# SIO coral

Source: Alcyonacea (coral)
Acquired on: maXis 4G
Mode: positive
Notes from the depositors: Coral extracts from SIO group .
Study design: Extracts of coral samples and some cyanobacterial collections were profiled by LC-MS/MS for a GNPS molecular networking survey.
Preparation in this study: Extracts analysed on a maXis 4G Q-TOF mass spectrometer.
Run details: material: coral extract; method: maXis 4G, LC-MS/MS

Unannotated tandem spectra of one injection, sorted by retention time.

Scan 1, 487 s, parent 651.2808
```text
434.1854	35;
447.2120	43;
453.2244	35;
463.1750	33;
475.2524	52;
477.2308	108;
478.1175	47;
478.2288	35;
491.2081	419;
492.2115	137;
493.2128	48;
493.2596	48;
501.1884	43;
502.2354	59;
503.2426	90;
504.2474	54;
519.2445	126;
520.2452	43;
521.2073	41;
521.2551	72;
522.2595	67;
524.2409	69;
536.1904	40;
536.2385	198;
537.2457	361;
538.2501	189;
540.8243	37;
547.2343	63;
548.2285	45;
549.2321	33;
563.2304	122;
564.2314	70;
565.2404	166;
566.2442	73;
609.2288	48;
651.2809	999
```

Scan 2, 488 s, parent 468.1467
```text
112.0248	53;
114.0365	37;
126.0373	116;
127.0418	61;
150.0325	49;
165.0716	64;
168.0470	101;
169.0560	320;
170.0575	62;
171.0468	57;
182.0629	242;
184.0514	37;
190.1200	38;
196.0824	48;
210.0940	66;
222.0915	60;
238.1251	75;
350.3047	53;
358.2217	61;
370.2515	56;
394.1964	685;
395.2014	291;
396.1959	400;
397.2032	56;
398.1917	40;
430.1711	500;
431.1738	241;
432.1696	424;
432.2333	40;
432.3179	52;
433.1746	85;
434.1663	122;
434.2271	48;
466.0728	75;
466.1482	568;
468.1466	999
```

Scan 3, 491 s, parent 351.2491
```text
309.1987	55;
351.2485	999
```

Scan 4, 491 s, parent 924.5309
```text
397.1973	55;
451.2088	69;
453.9456	78;
491.3759	69;
525.2175	58;
551.2039	405;
551.2879	57;
552.2057	228;
553.2105	57;
557.2236	52;
559.2058	74;
569.2155	219;
570.2244	78;
585.2083	106;
595.1447	64;
595.1951	209;
596.1958	159;
601.2401	181;
602.2525	54;
627.2239	265;
628.2271	164;
629.2226	81;
645.2314	999;
646.2347	351;
647.2287	76;
667.2696	76;
669.2994	59;
669.4835	54;
789.9889	61;
905.0074	79;
905.4926	58;
922.0121	644;
922.1071	122;
922.9036	59;
923.0130	225;
924.5277	606
```

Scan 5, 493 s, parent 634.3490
```text
95.0851	32;
138.0382	38;
152.0473	41;
164.0523	53;
166.0621	32;
181.1236	40;
182.0623	67;
194.0617	362;
195.0654	53;
235.0898	33;
276.1820	38;
288.1764	478;
289.1803	103;
290.1700	53;
451.2141	56;
457.2346	132;
458.2386	32;
461.1904	48;
469.2317	648;
470.2364	205;
471.2352	46;
471.5345	34;
476.2210	35;
477.2273	33;
486.2550	61;
487.2727	36;
531.2408	60;
536.2457	40;
547.2380	61;
548.2385	34;
549.2468	46;
550.2513	33;
551.2603	165;
632.1493	157;
632.2554	49;
634.3489	999
```

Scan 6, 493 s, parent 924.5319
```text
441.1763	55;
453.9523	58;
513.2186	101;
525.2196	109;
541.2301	70;
551.2053	835;
552.2086	361;
553.2069	92;
558.2178	66;
565.9628	53;
567.2059	62;
569.2133	296;
570.2204	72;
571.2212	80;
573.2025	73;
583.2221	73;
585.2129	85;
586.2128	88;
595.1918	326;
596.1957	139;
601.2363	247;
602.2470	126;
603.2502	62;
613.2045	95;
627.2189	423;
628.2226	226;
645.2333	999;
645.3175	103;
646.2341	464;
647.2328	161;
677.9435	72;
906.0079	79;
922.0093	974;
922.4720	69;
923.0145	358;
924.5349	903
```

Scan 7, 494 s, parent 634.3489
```text
133.1041	46;
164.0506	150;
166.0668	46;
181.0593	102;
182.0615	64;
194.0622	478;
206.0954	72;
250.0361	89;
276.1732	116;
288.1778	365;
289.1808	183;
291.1503	57;
335.1274	64;
347.1214	131;
359.1750	53;
457.2329	142;
458.2366	72;
469.2332	748;
470.2326	275;
471.2346	128;
472.2410	64;
475.2487	90;
486.2623	108;
487.2608	57;
491.2419	58;
503.2343	124;
521.2780	63;
533.2518	55;
549.2737	60;
550.2551	118;
551.1934	60;
551.2681	250;
552.2717	125;
591.2626	61;
632.1533	66;
634.3488	999
```

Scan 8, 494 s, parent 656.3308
```text
229.1982	77;
369.1140	59;
381.1611	165;
382.1551	61;
400.1797	77;
431.2152	98;
467.2327	59;
477.2654	52;
478.2644	56;
492.2084	88;
504.2425	79;
506.2531	52;
521.2219	75;
538.2558	119;
539.2570	161;
540.2567	98;
566.2450	140;
611.2358	50;
653.2932	219;
654.2205	50;
654.3046	290;
654.4841	59;
656.3304	999
```

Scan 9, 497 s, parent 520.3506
```text
398.3007	443;
399.3022	218;
484.3745	999;
485.3794	353;
486.3770	101;
517.3884	41;
520.3493	608
```

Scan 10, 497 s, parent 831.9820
```text
100.1112	116;
128.1051	126;
156.0984	150;
184.0402	79;
184.0722	999;
185.0763	197;
202.1233	66;
213.1611	88;
243.1413	56;
243.1691	225;
244.1705	111;
313.2681	84;
517.3307	77;
522.3424	69;
533.2527	71;
573.2236	66;
591.3336	81;
653.8591	94;
669.3867	88;
710.3905	81;
710.9006	51;
788.3683	75;
827.9550	77;
831.9794	257
```

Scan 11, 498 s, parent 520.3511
```text
362.3031	43;
398.3000	456;
399.2995	161;
400.2835	45;
401.2897	97;
421.2524	51;
436.2553	85;
480.2930	69;
482.2863	98;
484.3746	999;
485.3038	44;
485.3775	220;
486.3806	100;
518.2639	119;
520.3517	559
```

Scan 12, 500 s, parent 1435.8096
```text
535.2684	999;
536.2720	383;
537.2736	101
```

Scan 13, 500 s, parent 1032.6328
```text
472.3684	72;
484.3704	104;
497.3575	53;
500.3509	61;
500.3781	64;
508.3576	80;
510.3415	47;
520.3443	62;
530.3205	68;
531.3259	43;
534.3576	51;
535.2680	999;
535.3988	44;
536.2711	637;
537.2744	82;
557.2458	43
```

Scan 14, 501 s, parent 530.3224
```text
151.0734	28;
160.1304	28;
162.0894	33;
195.1250	36;
206.0781	32;
292.1493	90;
296.1048	24;
360.7842	26;
362.2449	61;
363.2510	27;
405.2116	27;
420.2268	23;
433.2020	47;
433.2319	71;
434.2452	87;
435.2531	178;
447.2177	162;
448.2196	26;
461.2288	124;
463.2862	46;
472.2218	29;
474.2401	26;
477.2253	24;
492.2568	30;
496.3824	54;
497.3845	23;
500.3732	26;
506.2305	52;
507.2735	227;
508.2762	26;
517.2548	27;
519.2428	50;
520.2418	63;
527.5771	24;
528.3651	34;
530.3223	999
```

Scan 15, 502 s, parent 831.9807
```text
100.1372	89;
128.1042	137;
156.1021	120;
182.1176	126;
184.0726	999;
186.0774	79;
201.1230	63;
213.1633	55;
243.1695	113;
264.1243	79;
516.3266	65;
536.3622	72;
688.9138	81;
710.8959	79;
731.4312	68;
828.5360	107;
831.9803	185
```

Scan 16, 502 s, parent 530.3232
```text
121.0959	13;
123.0837	13;
164.1083	13;
169.0952	14;
191.0533	10;
191.0874	16;
209.0747	28;
292.1537	11;
362.2438	32;
363.2405	21;
405.2079	17;
418.2132	14;
419.1922	15;
419.2231	15;
433.2064	20;
434.2407	38;
435.2520	44;
447.2156	61;
448.2815	15;
459.2517	10;
461.2331	29;
462.2344	15;
463.2845	15;
477.2607	11;
491.1899	14;
500.3589	15;
501.2223	10;
505.2583	15;
506.2290	22;
507.2702	69;
508.2376	11;
510.3531	13;
515.2440	25;
528.3157	15;
528.3574	22;
530.3226	999
```

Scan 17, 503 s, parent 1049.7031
```text
500.3694	999;
501.3728	371;
502.3771	52;
530.3224	198;
531.3262	148;
532.3265	50;
535.2681	726;
536.2729	305;
536.3459	838;
537.2722	61;
537.3482	265;
538.3439	204;
539.3472	69
```

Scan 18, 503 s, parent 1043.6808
```text
500.3669	291;
501.3713	86;
530.3215	927;
531.3251	350;
532.3306	89;
535.2682	999;
536.2712	309;
536.3448	205;
537.2724	74;
537.3461	79;
538.3428	76
```

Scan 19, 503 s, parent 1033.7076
```text
412.3154	68;
413.3239	48;
484.3741	999;
485.3769	406;
486.3783	91;
500.3707	742;
501.3715	254;
502.3739	41;
520.3505	807;
521.3528	247;
522.3488	239;
523.3508	105;
530.3219	534;
531.3268	175;
532.3297	42;
535.2681	652;
536.2726	268;
536.3460	519;
537.2784	62;
537.3479	166;
538.3412	234
```

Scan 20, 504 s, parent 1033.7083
```text
412.3155	84;
484.3755	506;
485.3780	192;
486.3785	64;
500.3697	485;
501.3770	146;
520.3527	438;
521.3566	164;
522.3492	213;
523.3500	83;
530.3222	999;
531.3245	335;
535.2690	348;
536.2720	177;
536.3466	252;
537.2700	47;
537.3466	130;
538.3442	82;
539.3541	52
```

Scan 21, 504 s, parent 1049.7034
```text
500.3698	999;
501.3727	322;
502.3739	108;
530.3223	384;
531.3259	243;
532.3285	96;
535.2695	548;
536.2721	339;
536.3467	732;
537.2742	93;
537.3511	252;
538.3433	361;
539.3476	90;
540.3527	45
```

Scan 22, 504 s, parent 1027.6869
```text
193.1909	68;
289.2601	60;
386.3394	101;
390.2584	72;
412.3013	59;
422.3237	80;
424.3222	68;
441.3460	54;
484.3752	674;
485.3798	369;
497.3572	120;
498.3129	42;
500.3686	164;
501.3759	81;
515.3340	50;
515.3653	90;
516.3554	108;
516.4006	87;
517.2226	65;
517.3104	53;
517.3619	53;
517.4086	66;
520.2581	60;
520.3525	663;
521.3502	178;
522.3450	152;
523.3514	54;
530.3231	999;
530.4386	53;
531.3247	409;
532.3348	123;
535.2682	256;
536.2697	80;
536.3438	143;
537.1946	56;
538.3422	98
```

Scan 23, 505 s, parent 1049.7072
```text
500.3717	999;
501.3744	279;
502.3775	41;
530.3232	55;
535.2705	247;
536.2736	120;
536.3481	715;
537.3502	207;
538.3457	195;
539.3483	54
```

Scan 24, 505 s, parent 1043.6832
```text
500.3704	550;
501.3741	139;
530.3240	999;
531.3260	354;
532.3307	69;
535.2698	726;
536.2747	234;
536.3470	442;
537.2778	46;
537.3525	132;
538.3471	92
```

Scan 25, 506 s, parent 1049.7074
```text
500.3711	999;
501.3737	254;
535.2700	261;
536.2742	113;
536.3480	712;
537.3510	197;
538.3464	183;
539.3475	59
```

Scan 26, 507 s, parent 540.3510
```text
435.2487	46;
449.2232	132;
450.2317	45;
500.3714	999;
501.3739	631;
502.3769	207;
503.3815	53;
504.3782	40;
509.2775	52;
510.2855	44;
537.2766	397;
537.3470	131;
538.2797	120;
538.3455	375
```

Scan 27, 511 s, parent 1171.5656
```text
500.3666	81;
518.1879	44;
533.2526	103;
534.2552	42;
535.2695	999;
536.2709	472;
537.2698	118;
555.2576	42;
637.2999	552;
638.3022	167;
639.3032	96;
659.2822	271;
660.2858	91
```

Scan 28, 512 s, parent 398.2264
```text
68.0366	41;
118.9644	42;
126.0362	102;
168.0464	84;
169.0574	255;
170.0633	65;
171.0508	68;
175.1091	40;
180.0930	50;
182.0622	126;
192.0687	41;
205.0939	45;
208.0784	55;
222.0946	44;
229.2009	42;
236.1112	65;
238.1236	55;
264.1467	47;
304.2077	75;
362.2504	999;
363.2552	189;
364.2500	52;
364.3231	68;
365.2518	62;
375.7296	44;
398.2264	476
```

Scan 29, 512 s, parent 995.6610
```text
390.2606	40;
412.3098	42;
446.3259	108;
482.3012	75;
496.3733	62;
497.3825	42;
498.3899	433;
499.3936	118;
500.3697	999;
501.3731	393;
502.3834	45;
530.3226	111;
531.3254	89;
532.3455	41;
534.3676	325;
535.2689	892;
535.3725	80;
536.2734	355;
536.3463	608;
537.2771	74;
537.3527	186;
538.2800	61;
538.3433	164;
539.3469	48
```

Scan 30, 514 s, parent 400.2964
```text
126.0363	111;
149.0276	44;
151.0571	43;
169.0544	145;
171.0488	98;
172.0995	49;
182.0625	120;
304.2061	64;
305.2123	83;
362.2481	396;
363.2528	111;
364.3229	71;
398.2247	999;
400.2961	60
```

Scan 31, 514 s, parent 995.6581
```text
364.3211	59;
390.2599	44;
400.2996	71;
446.3214	227;
447.3248	64;
482.2979	58;
483.3105	43;
498.3871	160;
499.3896	100;
500.3693	984;
501.3098	45;
501.3724	358;
502.3772	82;
530.3215	62;
531.3234	64;
532.3303	43;
534.3583	88;
535.2682	999;
535.3732	57;
536.2734	411;
536.3474	713;
537.2762	105;
537.3473	319;
538.3435	189;
539.3507	71
```

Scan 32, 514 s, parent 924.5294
```text
150.1016	82;
156.1089	93;
162.1109	218;
163.1840	84;
364.3201	653;
365.3237	335;
392.3152	282;
393.3221	146;
400.2927	670;
401.2971	395;
402.2934	460;
403.2965	166;
424.3339	115;
426.3289	335;
427.3329	180;
428.2885	444;
430.2892	222;
431.2849	102;
446.3258	127;
460.3152	779;
461.3205	364;
461.3922	82;
462.3116	999;
463.3151	291;
464.3159	115;
465.3079	84;
482.3016	127;
535.2759	80;
627.2250	89;
628.2094	87;
645.2331	344;
646.2235	166;
789.9810	87;
790.9946	160;
922.0076	717;
923.0109	189
```

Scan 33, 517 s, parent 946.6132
```text
364.3193	898;
365.3222	452;
402.2980	55;
446.3227	999;
447.3241	514;
448.3275	125;
482.3002	632;
483.2157	41;
483.3017	465;
484.2963	618;
485.2994	185;
486.2986	66;
535.2654	56
```

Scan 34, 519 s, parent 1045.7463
```text
412.3172	44;
498.3917	999;
499.3945	247;
534.3688	917;
535.2694	132;
535.3715	251;
536.2730	48;
536.3663	219;
537.3688	48
```

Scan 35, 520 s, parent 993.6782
```text
289.2459	42;
412.3181	121;
446.2308	48;
482.2951	106;
496.3735	42;
498.3152	52;
498.3909	999;
499.3557	101;
499.3944	422;
500.3890	92;
514.3813	50;
534.2983	42;
534.3680	800;
535.2643	103;
535.3702	157;
536.3647	174;
537.3621	74
```

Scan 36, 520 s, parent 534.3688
```text
412.3177	416;
413.3202	109;
498.3912	999;
499.3946	285;
534.3686	734
```

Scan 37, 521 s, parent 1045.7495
```text
412.3170	61;
498.3929	999;
499.3953	386;
500.3971	45;
534.3694	903;
535.2695	134;
535.3712	356;
536.3664	315;
537.3685	83
```

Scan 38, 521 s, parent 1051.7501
```text
412.3171	52;
498.3913	999;
499.3951	511;
500.3969	119;
534.3678	540;
535.2699	109;
535.3713	303;
536.2731	70;
536.3665	683;
537.3690	277;
538.3693	60
```

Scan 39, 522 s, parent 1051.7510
```text
412.3175	63;
413.3208	43;
498.3918	999;
499.3954	565;
500.3966	143;
534.3692	645;
535.2691	112;
535.3709	339;
536.2750	96;
536.3663	839;
537.3692	357;
538.3696	64
```

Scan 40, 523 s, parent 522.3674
```text
105.0776	49;
121.0897	57;
326.2195	63;
400.3166	661;
401.2858	41;
401.3212	130;
402.3173	71;
486.3911	999;
486.4884	43;
487.3927	536;
488.3989	62;
489.3821	41;
491.2310	59;
497.4830	79;
522.3693	839
```
